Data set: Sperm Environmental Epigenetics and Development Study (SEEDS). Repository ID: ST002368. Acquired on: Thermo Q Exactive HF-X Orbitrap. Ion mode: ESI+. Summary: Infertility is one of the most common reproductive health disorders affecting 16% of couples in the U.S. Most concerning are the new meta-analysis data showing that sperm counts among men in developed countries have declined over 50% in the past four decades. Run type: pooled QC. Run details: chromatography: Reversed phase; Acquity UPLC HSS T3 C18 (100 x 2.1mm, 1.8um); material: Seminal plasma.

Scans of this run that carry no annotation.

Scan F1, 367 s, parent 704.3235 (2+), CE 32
1102.0870  10; 1101.5730  15; 1101.0745  11; 856.7680  20; 856.4311  25; 856.0897  10; 813.4147  9; 803.0888  9; 802.7527  18; 802.4157  32; 802.0809  17; 765.4080  11; 759.7295  13; 735.0584  13; 734.7252  14; 734.3934  11; 704.3258  100; 567.2762  12; 414.1977  12; 343.1599  13; 245.1844  13; 237.1341  11; 229.1178  11; 209.1399  20; 204.0867  28; 201.1236  39; 186.0763  38; 168.0645  10; 164.1187  9; 144.0656  32; 138.0546  33; 132.1019  21; 129.1024  19; 126.0551  42; 110.0715  94; 101.0714  26

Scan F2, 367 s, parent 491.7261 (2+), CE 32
960.4745  4; 845.4376  1; 831.4177  1; 751.3148  1; 533.2772  2; 532.2710  9; 491.7263  100; 483.2183  2; 482.7299  1; 451.1759  2; 434.7172  2; 434.2105  6; 433.2072  1; 429.2002  1; 427.7089  3; 427.2051  8; 403.2279  1; 362.6806  1; 302.7793  1; 287.1354  1; 239.1517  3; 215.1031  6; 187.1084  12; 136.0762  2; 130.0495  1; 129.1024  2; 122.9229  1; 120.0811  2; 112.0865  1; 110.0712  5; 101.0710  1; 86.0967  4; 84.0807  2; 84.0446  3; 72.0810  6; 70.0654  3

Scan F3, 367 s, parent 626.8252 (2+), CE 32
671.3541  4; 671.0293  6; 626.8216  100; 622.8210  7; 622.5680  8; 622.3158  11; 622.0636  4; 618.0679  3; 562.2911  7; 562.0421  5; 493.2223  4; 467.9068  4; 465.2241  4; 462.2963  12; 460.2583  4; 258.1099  3; 257.1232  4; 241.0855  3; 240.1366  4; 235.1208  9; 231.1112  9; 209.1397  3; 207.1250  6; 205.0991  3; 186.1250  5; 186.0911  3; 166.0626  4; 147.0767  9; 136.0766  4; 130.0500  10; 129.1025  37; 129.0666  4; 120.0808  15; 111.0746  3; 110.0713  42; 101.0709  6

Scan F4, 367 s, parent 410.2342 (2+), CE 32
527.2911  6; 469.2596  12; 442.2731  15; 424.2617  11; 401.7290  48; 401.2295  100; 392.7228  13; 392.2269  22; 382.8967  5; 302.7628  6; 297.1910  6; 294.1696  6; 279.0961  17; 264.9116  6; 247.1293  47; 216.0389  7; 201.1256  18; 195.0877  6; 159.0789  5; 154.9180  5; 149.4040  5; 147.1134  9; 136.0756  59; 130.0873  11; 129.1021  37; 110.0719  23; 86.0963  17; 84.0808  59; 84.0567  4; 84.0445  8; 72.0812  8; 70.0657  6

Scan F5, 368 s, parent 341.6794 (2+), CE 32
455.2246  7; 454.2387  19; 336.8580  7; 279.9352  7; 229.1176  7; 202.1261  9; 201.1236  100; 187.4202  6; 186.0866  11; 183.1118  10; 158.0933  7; 156.1019  8; 156.0769  80; 141.1021  9; 110.0714  36; 88.0392  10; 86.0964  39; 70.9384  7; 58.0036  6; 53.8562  6

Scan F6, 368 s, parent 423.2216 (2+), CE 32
632.7110  18; 632.3529  24; 631.3380  38; 406.2955  76; 352.2509  37; 352.1604  29; 304.1649  20; 293.6496  31; 290.2133  42; 261.0619  25; 236.1640  79; 235.1225  19; 215.1063  21; 207.1240  24; 201.1233  28; 187.1077  86; 186.1278  27; 171.1490  25; 159.0483  44; 120.0809  21; 110.0720  65; 86.0961  26; 84.0812  18; 81.0701  29; 72.0810  100; 70.5304  16; 70.0652  37; 64.7252  17; 63.2047  18

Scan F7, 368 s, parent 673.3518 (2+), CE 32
713.3716  4; 673.3486  41; 651.8579  52; 651.3572  100; 642.3573  6; 636.3459  5; 578.3163  4; 490.2637  6; 419.2261  5; 242.1140  13; 234.1091  10; 214.1190  4; 186.1238  10; 147.0765  8; 131.0817  15; 130.0500  7; 129.1023  41

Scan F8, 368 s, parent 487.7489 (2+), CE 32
757.3669  9; 756.3645  33; 644.2831  8; 643.2805  41; 571.2950  5; 478.7422  6; 378.6823  7; 364.6876  9; 322.1423  5; 271.1514  5; 254.1248  7; 219.1338  11; 201.1235  6; 120.0805  5; 110.0717  5; 106.0500  14; 88.0395  4; 86.0965  100; 84.0444  6

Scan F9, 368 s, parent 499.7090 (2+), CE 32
664.3822  11; 657.8001  10; 646.3572  13; 602.7940  14; 602.2952  19; 558.2608  15; 495.0037  9; 491.0031  16; 490.7412  12; 481.2975  20; 480.2949  58; 452.3024  28; 367.2094  50; 350.1840  8; 339.2109  9; 332.2023  10; 261.1567  8; 200.1036  10; 195.0854  11; 183.1131  11; 183.0772  10; 167.0910  12; 157.0981  9; 155.0819  9; 147.1134  8; 136.0759  25; 129.1025  41; 115.0870  9; 112.0870  11; 110.0714  50; 101.0711  31; 89.0710  9; 86.0963  9; 84.0808  34; 84.0444  56; 70.0653  100

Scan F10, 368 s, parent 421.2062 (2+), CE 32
614.3019  5; 613.2914  22; 500.2124  17; 467.2247  5; 413.1797  9; 404.2812  13; 354.1429  6; 350.2337  12; 338.1811  6; 267.1087  7; 234.1493  11; 229.1187  19; 225.0972  16; 202.1273  8; 201.1235  100; 183.1126  8; 161.1199  4; 156.1025  8; 141.1015  7; 110.0716  38; 86.0965  46; 84.0810  4; 72.0809  9; 70.0654  5

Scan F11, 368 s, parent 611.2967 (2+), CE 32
1066.5159  7; 897.4313  6; 799.3813  3; 798.3800  11; 781.3894  3; 781.0506  5; 780.7222  5; 669.3406  8; 661.3119  3; 611.2953  100; 602.7899  5; 602.2909  4; 570.2627  6; 532.2656  5; 460.2781  4; 449.2259  6; 424.2191  5; 325.1513  12; 297.1556  11; 280.1286  4; 267.1093  3; 241.1309  3; 229.1173  4; 226.0815  3; 201.1228  8; 187.1446  4; 181.0599  3; 173.1289  4; 156.0773  25; 147.0758  5; 136.0756  5; 130.0503  4; 129.1024  14; 110.0715  47; 101.0707  4; 86.0965  19

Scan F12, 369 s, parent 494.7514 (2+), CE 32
761.4058  9; 760.3773  43; 661.3068  14; 582.3002  9; 557.2742  11; 532.2767  17; 526.2581  14; 490.7518  8; 477.2921  11; 450.2893  8; 379.2250  31; 373.1967  10; 334.2036  12; 229.1193  44; 207.1282  7; 202.1255  8; 201.1238  100; 191.4045  7; 156.1032  23; 156.0770  9; 147.0786  8; 136.0763  28; 130.0857  10; 129.1032  39; 120.0810  68; 112.0872  11; 110.0714  81; 102.0552  20; 101.0714  9; 88.0394  11; 86.0963  32; 84.0806  46; 84.0448  49; 83.0596  7; 72.0812  30; 70.0652  50

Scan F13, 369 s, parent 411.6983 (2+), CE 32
462.2989  15; 402.7231  30; 259.1076  14; 235.1218  25; 231.1140  51; 173.1692  13; 145.0970  81; 129.1026  36; 128.0707  23; 120.0813  34; 110.0711  53; 100.0761  27; 84.8466  11; 84.0811  100; 84.0446  20; 82.0650  17; 70.0653  51

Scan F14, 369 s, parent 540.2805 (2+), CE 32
643.6633  9; 643.3309  19; 642.9964  25; 642.6667  14; 637.3242  6; 636.9926  6; 606.3263  6; 605.9946  6; 259.0924  10; 243.1394  8; 242.1497  7; 241.0817  9; 231.0974  15; 226.1188  9; 215.1387  7; 213.1595  21; 213.0874  9; 212.1020  7; 209.0918  7; 203.1024  14; 195.0765  7; 186.1678  7; 185.1649  72; 185.0918  11; 184.1082  9; 171.1492  6; 140.0704  18; 133.0609  14; 131.1182  10; 129.1023  40; 102.0550  25; 101.0710  24; 87.0553  8; 86.0964  100; 84.0808  25; 84.0444  38

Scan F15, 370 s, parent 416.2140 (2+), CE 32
618.3333  4; 617.3262  22; 518.2560  15; 404.2341  4; 403.2302  34; 287.1331  6; 274.1870  11; 239.1503  6; 215.1026  26; 188.1105  5; 187.1078  100; 169.0970  6; 142.0859  12; 127.0866  9; 72.0808  34

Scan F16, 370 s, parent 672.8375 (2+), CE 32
672.8406  51; 664.3217  19; 663.8039  20; 663.3354  11; 651.3579  100; 642.3432  10; 341.1667  6; 313.1458  7; 243.1446  5; 242.1124  10; 226.1191  12; 212.1031  9; 201.1239  13; 186.1239  11; 185.1666  12; 183.1112  6; 171.1485  12; 167.1181  6; 147.0759  10; 141.1021  6; 136.0741  6; 131.0815  12; 129.1023  73; 120.0804  6; 110.0715  62; 105.0660  9; 102.0545  9; 101.0705  16

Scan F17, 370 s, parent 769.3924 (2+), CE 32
1216.6277  2; 881.4658  1; 809.2830  1; 769.3988  100; 763.3826  2; 763.0548  2; 762.7114  2; 760.8706  1; 760.3732  2; 740.4368  2; 693.0883  2; 657.8327  1; 657.3276  5; 623.3627  4; 601.3359  3; 548.3221  1; 525.2831  2; 407.2276  3; 389.2552  2; 310.1766  2; 240.1341  1; 235.1177  5; 224.1039  2; 207.1259  2; 204.1356  2; 195.0850  2; 192.3296  1; 186.1248  1; 186.0873  1; 185.0919  3; 167.0834  2; 157.0966  3; 129.1022  12; 126.0562  1; 120.0801  5; 110.0714  9

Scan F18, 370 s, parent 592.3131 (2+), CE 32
1020.9688  5; 1020.4565  7; 947.9149  8; 947.4204  9; 718.6644  6; 718.3290  8; 681.3054  9; 680.9717  34; 680.6393  45; 675.2998  5; 674.9713  10; 674.6404  5; 632.2783  4; 631.9520  5; 592.3157  7; 588.5315  6; 588.2868  6; 310.2160  5; 215.1393  19; 202.1244  5; 201.1236  7; 197.1291  13; 187.1442  35; 147.0766  29; 142.1231  9; 136.0757  23; 130.0501  31; 129.1024  16; 126.0558  5; 120.0815  4; 110.0717  20; 102.0555  5; 101.0714  14; 86.0965  100; 84.0808  16; 84.0447  35

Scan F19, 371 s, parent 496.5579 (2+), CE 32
753.4258  14; 586.3338  11; 586.0046  13; 585.6578  16; 487.7613  16; 482.7877  19; 440.2464  24; 419.8591  13; 374.2094  10; 373.6929  15; 240.1364  21; 222.1223  11; 201.1238  24; 197.1035  11; 136.0774  19; 130.0500  15; 129.1026  100; 120.0810  24; 112.0880  10; 110.0716  84; 105.2897  9; 88.0394  10; 87.0547  9; 86.0966  43; 84.0808  59; 84.0446  39; 72.0810  17; 70.0653  59

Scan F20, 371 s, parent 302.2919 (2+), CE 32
243.1229  19; 144.1015  5; 99.0806  100; 85.0284  12; 81.0700  48; 60.0811  9

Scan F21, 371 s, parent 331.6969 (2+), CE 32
363.7698  73; 262.6169  64; 227.4092  83; 138.5759  69; 110.0714  78; 84.0445  75; 70.0650  100

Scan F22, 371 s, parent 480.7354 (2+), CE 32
746.3679  18; 647.2956  13; 604.8275  9; 532.2756  18; 473.9117  10; 462.2960  22; 436.3260  36; 410.1707  8; 409.1678  42; 392.1389  15; 351.2347  17; 339.1649  43; 320.1550  8; 269.1281  6; 268.1271  31; 240.1348  6; 215.1010  20; 194.1733  9; 193.1706  10; 187.1074  53; 186.1246  15; 155.0423  14; 141.1022  6; 136.0755  6; 130.0865  6; 129.1024  36; 120.0815  36; 110.0715  37; 101.1072  14; 88.0394  7; 86.0966  13; 85.0841  21; 84.0809  100; 84.0442  17; 72.0810  44; 70.0653  19

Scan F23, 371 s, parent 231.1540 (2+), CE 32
426.2594  10; 382.2737  10; 345.2553  5; 231.1553  8; 222.6506  25; 222.1491  100; 217.0319  6; 216.1390  5; 213.6482  6; 213.1452  17; 204.1391  5; 201.1243  5; 200.6561  19; 200.1539  61; 196.1143  5; 191.1494  8; 187.1096  12; 173.1133  26; 166.6065  5; 166.1043  25; 165.1153  15; 156.1103  9; 151.1180  11; 144.6116  4; 144.1097  24; 135.1048  5; 131.0848  8; 120.0816  9; 113.0963  9; 109.0884  4; 102.0812  5; 86.0966  10; 84.0808  34; 69.0702  9; 55.0547  12

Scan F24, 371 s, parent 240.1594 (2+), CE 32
382.2787  6; 345.2490  4; 242.0389  5; 231.6558  7; 231.1540  32; 229.0028  6; 228.0202  4; 227.0225  8; 226.0429  17; 222.6510  29; 222.1493  100; 213.1470  8; 209.1577  7; 200.6562  11; 200.1538  48; 187.1099  11; 173.1123  11; 166.1056  10; 165.1159  9; 156.1086  5; 151.1178  6; 144.1103  12; 113.0965  7; 84.0810  16; 55.0549  7

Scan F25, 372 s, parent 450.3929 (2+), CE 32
874.0695  32; 444.2318  34; 400.5750  37; 302.7936  57; 167.5070  31; 161.2233  31; 151.1745  30; 129.1019  75; 120.0805  48; 110.0714  100; 98.9854  30; 84.5472  28; 84.0807  37; 84.0446  70; 83.9160  32; 70.0652  32

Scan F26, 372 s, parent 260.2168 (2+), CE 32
462.3693  7; 392.3011  5; 391.2954  28; 260.2189  33; 252.2054  29; 251.7039  100; 223.1751  8; 214.6696  4; 214.1697  14; 205.1223  5; 201.1125  18; 157.1197  4; 148.1125  4; 138.6256  5; 112.1122  30; 85.0285  41; 84.0809  23; 71.0858  5; 58.0655  21

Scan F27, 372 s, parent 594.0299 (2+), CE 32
805.6597  7; 780.3938  5; 748.1375  6; 743.6376  6; 687.3406  7; 681.6144  8; 681.3224  8; 666.9448  7; 666.7299  11; 662.8220  5; 662.5773  8; 594.0253  15; 460.2713  10; 231.0982  7; 226.1190  6; 215.1390  13; 212.1023  7; 201.1246  7; 197.1281  13; 187.1436  20; 185.1652  19; 185.0914  7; 147.0762  31; 140.0706  7; 136.0758  33; 130.0502  38; 129.1026  37; 129.0668  6; 120.0808  16; 110.0714  46; 102.0550  18; 101.0711  17; 87.0997  7; 86.0965  100; 84.0808  32; 84.0445  49

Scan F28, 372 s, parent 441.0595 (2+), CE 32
423.1932  10; 370.1607  51; 352.1545  8; 255.1334  31; 254.1520  7; 227.1391  100; 209.1270  25; 141.0660  5; 129.1024  12; 114.0551  9; 112.1119  25; 110.0716  9; 86.0965  22; 84.0808  12; 84.0444  11; 70.0654  9

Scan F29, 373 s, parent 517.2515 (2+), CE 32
588.2967  15; 565.8163  21; 508.7507  15; 506.7669  12; 506.2637  15; 482.7166  12; 386.2196  11; 307.1798  9; 241.0687  11; 226.1170  13; 217.1099  22; 201.1246  16; 186.1248  22; 185.1646  13; 159.0773  16; 156.0777  20; 142.4552  12; 129.1386  10; 129.1026  63; 110.0712  100; 102.0547  19; 97.8968  9; 86.0965  73; 84.2554  10; 84.0808  59; 84.0442  45; 72.0809  79

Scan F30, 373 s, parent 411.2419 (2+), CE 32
693.3740  2; 675.3611  2; 657.3572  4; 547.3165  5; 529.3035  3; 463.3009  3; 462.2961  15; 444.2867  8; 426.2746  3; 411.2417  100; 402.7315  3; 402.2335  4; 393.7256  3; 384.7171  3; 376.2145  2; 375.7140  2; 332.1935  3; 240.1327  2; 195.0884  3; 147.1135  6; 130.0863  8; 129.1025  20; 110.0713  12; 84.0808  42; 84.0444  5; 72.0806  2

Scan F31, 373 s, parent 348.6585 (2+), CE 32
438.2094  23; 421.1794  8; 420.1968  11; 351.1417  22; 341.1577  13; 306.1223  4; 292.1397  6; 259.1093  10; 235.1190  53; 232.1167  12; 231.1129  99; 219.6089  16; 211.0946  10; 207.1237  9; 205.0726  5; 197.1003  5; 195.0878  11; 186.0916  17; 166.0612  17; 136.0623  5; 130.0507  5; 121.0848  6; 120.0809  100; 110.0714  30; 84.0444  25; 70.0652  19

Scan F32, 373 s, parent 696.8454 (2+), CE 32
696.8391  69; 692.8430  10; 692.5865  11; 679.2935  10; 678.3130  7; 656.0784  7; 652.3300  6; 651.8251  13; 651.5795  10; 568.2548  9; 551.2532  7; 550.2421  33; 494.2227  11; 493.2198  61; 466.2309  11; 465.2245  53; 439.2095  6; 438.2101  46; 420.1979  21; 356.1637  12; 351.1408  34; 341.1556  26; 319.1402  7; 292.1411  11; 273.1232  10; 236.1212  7; 235.1190  79; 231.1141  12; 208.1263  6; 207.1240  82; 195.0872  17; 166.0614  24; 162.1020  7; 129.1024  29; 120.0809  34; 110.0715  100

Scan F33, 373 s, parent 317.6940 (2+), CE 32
442.2671  5; 424.2580  9; 333.2097  7; 317.6935  82; 315.1970  19; 309.1927  15; 308.6896  42; 302.7858  5; 300.1847  10; 299.6845  30; 297.1870  10; 291.1770  5; 290.6767  9; 284.1713  28; 266.1630  16; 248.1519  5; 201.1262  5; 185.0981  5; 171.1196  5; 159.1183  4; 156.0769  19; 147.1142  10; 130.0865  16; 129.1025  26; 110.0714  100; 86.0969  15; 84.0809  53

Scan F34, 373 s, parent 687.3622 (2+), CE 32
1134.6050  2; 933.5254  1; 895.5203  1; 867.5114  2; 806.4265  1; 805.4222  4; 782.4296  2; 687.3636  100; 678.8539  2; 678.3610  3; 614.3287  1; 613.8285  3; 605.3190  2; 604.8234  4; 590.8250  1; 569.3055  2; 567.8029  1; 540.3025  1; 479.2125  2; 434.2673  1; 279.1452  1; 277.1181  2; 240.1349  3; 222.1242  2; 217.0812  1; 216.1364  1; 214.1232  2; 197.1028  2; 185.0911  2; 167.0831  1; 166.0859  3; 157.0966  1; 141.1029  1; 129.1024  18; 120.0807  4; 112.0879  1

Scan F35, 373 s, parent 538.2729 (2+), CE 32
857.3998  22; 842.1109  9; 744.3356  21; 616.2038  9; 477.8488  12; 429.2098  15; 415.2142  8; 374.8857  9; 352.2490  29; 334.2317  8; 302.7844  9; 201.1231  14; 159.0471  10; 136.0771  8; 129.1025  22; 112.1120  14; 112.0892  8; 110.0715  54; 86.0965  100; 84.0812  38; 84.0443  16

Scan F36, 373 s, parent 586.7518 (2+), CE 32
944.3770  16; 714.3166  13; 586.7552  100; 583.6867  10; 583.4772  10; 583.2845  7; 580.2878  7; 578.2650  12; 577.7540  11; 577.2689  13; 576.2908  9; 570.2796  10; 570.0766  11; 529.2380  18; 473.1978  18; 472.6940  46; 462.2458  18; 415.1846  15; 357.6712  14; 319.1421  8; 253.0946  16; 240.1351  7; 201.1235  72; 175.1196  13; 156.1031  12; 156.0764  9; 141.1018  9; 136.0769  8; 129.1028  31; 120.0810  56; 110.0716  77; 101.0717  12; 88.0394  8; 86.0968  36; 84.0809  26; 84.0443  25

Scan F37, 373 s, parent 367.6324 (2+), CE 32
367.6325  100; 359.6248  11; 359.1238  30; 345.6223  28; 345.1218  93; 336.1169  23; 304.1063  14; 303.6038  34; 280.5984  18; 274.1832  5; 266.0863  20; 252.5903  7; 252.0899  42; 210.5739  11; 196.5735  21; 142.4857  4; 136.0749  5; 120.0810  6; 110.0705  9; 97.0366  5; 84.0441  11; 70.0649  14; 59.0229  4; 55.0531  5

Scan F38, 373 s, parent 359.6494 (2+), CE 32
696.3085  64; 588.1575  38; 438.2145  42; 411.2975  37; 359.6443  41; 293.5063  38; 218.4464  29; 207.1254  56; 120.0821  34; 110.0720  93; 104.1943  31; 86.0960  58; 84.0808  45; 70.7530  31; 70.0653  100; 60.0203  32

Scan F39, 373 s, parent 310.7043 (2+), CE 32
491.3087  4; 490.4029  6; 445.3286  4; 336.2520  18; 310.7049  100; 302.7785  5; 296.9160  8; 288.6954  5; 288.1941  14; 287.7014  11; 279.6913  13; 279.1906  41; 278.6978  11; 277.9224  4; 265.1912  18; 264.8713  4; 257.1945  10; 256.6866  5; 256.1866  12; 248.1915  6; 236.8790  5; 220.8838  5; 218.8680  7; 208.8813  9; 206.8650  4; 177.3243  4; 146.9743  5; 130.0867  5; 110.0710  11; 86.0956  5; 84.0808  37; 82.6033  4; 60.0638  4

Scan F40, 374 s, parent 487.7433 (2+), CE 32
760.3719  12; 747.3516  9; 746.3676  32; 678.3550  6; 661.3146  6; 647.2968  11; 604.8207  4; 533.2672  7; 532.2730  31; 487.7451  5; 403.2286  6; 259.0918  4; 239.1504  5; 229.1192  23; 215.1045  4; 214.1192  10; 202.1277  7; 201.1235  100; 187.1069  10; 186.1233  24; 169.0960  6; 156.1021  15; 142.0862  10; 141.1025  10; 130.0504  5; 129.1019  14; 120.0807  23; 110.0717  20; 106.0502  6; 102.0549  11; 88.0392  8; 86.0970  16; 84.0807  12; 84.0443  10; 72.0809  34; 70.0649  9
